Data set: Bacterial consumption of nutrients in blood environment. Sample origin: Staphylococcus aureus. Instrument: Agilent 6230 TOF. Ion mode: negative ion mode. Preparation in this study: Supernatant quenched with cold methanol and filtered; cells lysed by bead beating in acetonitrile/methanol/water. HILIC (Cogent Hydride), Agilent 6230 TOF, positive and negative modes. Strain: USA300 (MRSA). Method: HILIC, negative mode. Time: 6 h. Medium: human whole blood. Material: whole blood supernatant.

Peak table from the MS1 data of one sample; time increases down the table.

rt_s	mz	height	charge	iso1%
1340	484.868	6.5e3	-	-
1340	476.854	6.2e3	-	-
1341	362.881	1.6e4	-	-
1341	390.904	1.5e4	-	-
1341	196.946	9.9e3	-	-
1341	470.866	7.5e3	-	-
1341	530.829	6.2e3	-	-
1342	209.957	1.8e4	-	-
1342	354.925	8.6e3	-	-
1342	284.942	7.9e3	-	-
1343	490.876	6.9e3	-	-
1343	534.849	6.1e3	-	-
1344	240.933	1.1e4	-	-
1344	116.952	6.5e3	-	-
1345	362.888	1.5e4	-	-
1345	175.964	8.2e3	-	-
1346	1038.005	8.5e3	-	-
1346	360.887	7.5e3	-	-
1347	484.875	6.6e3	-	-
1347	358.905	6.0e3	-	-
1348	90.131	1.5e4	-	-
1349	196.950	1.1e4	-	-
1349	354.922	7.5e3	-	-
1349	338.898	6.1e3	-	-
1351	506.871	8.4e3	-	-
1352	283.001	7.0e3	-	-
1352	505.873	6.4e3	-	-
1352	335.929	6.3e3	-	-
1353	205.963	7.2e3	-	-
1354	484.868	6.3e3	-	-
1355	452.863	6.0e3	-	-
1356	276.924	7.2e3	-	-
1356	336.926	6.0e3	-	-
1357	236.947	7.1e3	-	-
1358	362.880	1.4e4	-	-
1358	294.946	7.5e3	-	-
1358	482.861	6.5e3	-	-
1358	505.880	6.0e3	-	-
1359	396.911	6.9e3	-	-
1359	258.924	6.8e3	-	-
1361	274.948	1.6e4	-	-
1361	524.829	7.4e3	-	-
1361	205.961	6.9e3	-	-
1361	231.954	6.8e3	-	-
1361	252.928	6.8e3	-	-
1361	528.837	6.1e3	-	-
1363	484.874	6.2e3	-	-
1366	446.878	6.8e3	-	-
1366	443.900	6.5e3	-	-
1368	362.887	1.5e4	-	-
1369	290.937	1.1e4	-	-
1369	322.922	7.3e3	-	-
1369	490.873	7.1e3	-	-
1370	486.869	8.5e3	-	-
1370	216.021	6.6e3	-	-
1370	407.901	6.3e3	-	-
1371	342.993	8.3e3	-	-
1371	470.867	6.7e3	-	-
1372	454.857	6.9e3	-	-
1373	374.908	7.5e3	-	-
1373	195.937	6.5e3	-	-
1374	290.933	1.1e4	-	-
1375	362.882	1.5e4	-	-
1375	356.918	9.0e3	-	-
1376	424.886	6.9e3	-	-
1377	318.927	6.4e3	-	-
1377	498.841	6.2e3	-	-
1378	338.903	6.0e3	-	-
1379	252.933	6.0e3	-	-
1380	472.888	1.0e4	-	-
1380	550.862	9.1e3	-	-
1380	522.833	8.3e3	-	-
1380	312.908	7.3e3	-	-
1380	582.853	6.5e3	-	-
1380	528.840	6.0e3	-	-
1381	346.907	1.2e4	-	-
1381	338.899	6.3e3	-	-
1382	414.888	1.0e4	-	-
1382	335.929	7.1e3	-	-
1383	155.006	3.2e4	-	-
1384	90.130	1.6e4	-	-
1384	506.867	8.6e3	-	-
1384	205.958	7.9e3	-	-
1385	484.872	7.1e3	-	-
1387	362.886	1.6e4	-	-
1387	283.004	7.2e3	-	-
1387	360.885	7.1e3	-	-
1387	252.929	6.2e3	-	-
1388	205.961	8.6e3	-	-
1389	111.858	1.2e4	-	-
1391	211.958	9.0e3	-	-
1391	454.859	6.5e3	-	-
1392	294.895	8.0e3	-	-
1392	398.907	7.5e3	-	-
1392	452.858	7.1e3	-	-
1392	294.946	7.0e3	-	-
1393	462.850	6.9e3	-	-
1394	160.974	9.4e3	-	-
1394	268.966	6.3e3	-	-
1395	258.922	7.7e3	-	-
